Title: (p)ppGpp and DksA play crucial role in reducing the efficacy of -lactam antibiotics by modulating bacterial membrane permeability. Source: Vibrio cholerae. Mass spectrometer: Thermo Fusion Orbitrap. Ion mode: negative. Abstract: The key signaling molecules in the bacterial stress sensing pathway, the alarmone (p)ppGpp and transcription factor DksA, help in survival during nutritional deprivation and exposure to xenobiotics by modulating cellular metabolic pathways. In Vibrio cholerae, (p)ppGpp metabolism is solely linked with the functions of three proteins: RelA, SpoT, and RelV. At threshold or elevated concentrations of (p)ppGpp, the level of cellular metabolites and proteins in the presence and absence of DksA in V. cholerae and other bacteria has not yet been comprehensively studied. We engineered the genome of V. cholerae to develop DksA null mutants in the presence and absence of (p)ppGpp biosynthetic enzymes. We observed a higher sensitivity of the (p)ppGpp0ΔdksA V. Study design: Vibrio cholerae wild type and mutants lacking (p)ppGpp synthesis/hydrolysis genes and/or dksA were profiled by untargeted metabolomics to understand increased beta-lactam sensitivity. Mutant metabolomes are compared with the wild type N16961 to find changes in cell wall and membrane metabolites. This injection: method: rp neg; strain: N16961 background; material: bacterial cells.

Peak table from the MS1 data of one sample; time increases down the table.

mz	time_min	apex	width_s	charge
262.9119	6.37	2.4e3	11	-
90.9952	6.40	1.2e4	30	-
224.9088	6.40	5.0e3	98	-
198.9227	6.40	4.7e3	43	-
68.9955	6.40	4.2e3	43	-
206.9887	6.40	3.7e3	23	-
667.8589	6.40	3.3e3	11	-
377.0056	6.40	3.2e3	34	-
589.8425	6.40	2.9e3	21	-
114.9896	6.43	8.1e3	30	-
536.8843	6.43	3.7e3	57	-
333.8649	6.43	3.3e3	12	-
134.9878	6.43	3.3e3	21	-
142.0508	6.46	9.6e3	365	-
182.8966	6.46	7.2e3	142	-
249.9051	6.46	4.3e3	14	-
159.8785	6.46	4.0e3	28	-
444.8911	6.46	3.7e3	18	-
213.0769	6.46	3.6e3	12	-
263.9556	6.46	3.3e3	39	-
230.9559	6.49	2.2e4	221	-
417.8998	6.49	4.5e3	73	-
119.9073	6.49	4.1e3	25	-
554.8907	6.49	3.8e3	7	-
223.8396	6.52	5.6e3	60	-
392.8685	6.52	5.1e3	85	-
150.9987	6.52	4.0e3	16	-
269.0056	6.52	3.7e3	16	-
73.0293	6.52	3.4e3	14	-
201.8893	6.54	6.2e3	99	-
171.1026	6.54	5.3e3	191	-
284.9248	6.54	4.4e3	23	-
403.8787	6.54	4.2e3	19	-
480.8864	6.54	3.6e3	21	-
358.1987	6.57	1.6e4	9	-
428.8717	6.57	4.3e3	19	-
592.8370	6.57	3.8e3	32	-
233.1548	6.60	1.2e4	280	-
153.0192	6.60	1.2e4	7	-
136.8629	6.60	7.9e3	25	-
687.7242	6.60	5.5e3	9	-
565.0483	6.60	3.0e3	18	-
101.0242	6.63	3.6e4	136	-
164.9272	6.63	2.4e4	140	-
332.1617	6.63	1.6e4	7	-
177.9570	6.63	1.2e4	234	-
114.9896	6.63	8.8e3	19	-
311.0411	6.63	5.3e3	7	-
199.8868	6.63	4.4e3	57	-
95.0249	6.63	3.1e3	28	-
88.0120	6.63	3.0e3	21	-
91.0143	6.66	2.0e4	27	-
453.0820	6.66	9.3e3	9	-
163.0400	6.66	8.6e3	21	-
370.8866	6.66	5.8e3	122	-
229.9373	6.66	3.8e3	60	-
222.9496	6.66	3.5e3	21	-
176.9520	6.66	3.2e3	25	-
76.0119	6.66	2.9e3	23	-
233.0043	6.69	3.1e3	35	-
311.1591	6.72	2.9e4	5	-
159.0662	6.72	2.9e4	18	-
152.9784	6.72	1.8e4	204	-
140.9860	6.72	1.4e4	291	-
188.9331	6.72	1.0e4	220	-
178.9937	6.72	4.2e3	19	-
85.0293	6.72	3.5e3	23	-
375.8441	6.72	2.6e3	14	-
141.0556	6.75	2.5e4	27	-
326.2088	6.75	1.1e4	5	-
362.1724	6.75	7.5e3	7	-
286.1774	6.75	7.3e3	11	-
219.9515	6.75	6.5e3	28	-
174.8288	6.75	5.4e3	14	-
595.8593	6.75	4.6e3	55	-
485.8870	6.75	4.0e3	11	-
226.9661	6.78	2.9e4	131	-
256.8934	6.78	3.9e3	27	-
159.9817	6.78	3.9e3	18	-
138.9067	6.78	3.7e3	16	-
153.0556	6.78	3.2e3	23	-
400.9095	6.81	6.4e3	138	-
289.9344	6.81	4.8e3	69	-
90.7736	6.81	4.1e3	14	-
390.1707	6.81	3.3e3	11	-
279.8667	6.81	2.7e3	28	-
576.8639	6.84	5.6e3	73	-
142.9750	6.84	4.3e3	25	-
330.8994	6.84	3.4e3	11	-
429.8598	6.84	3.2e3	9	-
134.0471	6.87	3.3e4	39	-
157.0505	6.87	1.2e4	71	-
191.9314	6.87	5.6e3	80	-
76.9878	6.87	5.6e3	50	-
162.9398	6.87	5.1e3	51	-
511.8529	6.87	4.4e3	11	-
644.8508	6.87	4.0e3	16	-
615.8441	6.87	3.7e3	37	-
145.9416	6.87	3.6e3	11	-
588.8249	6.87	3.6e3	21	-
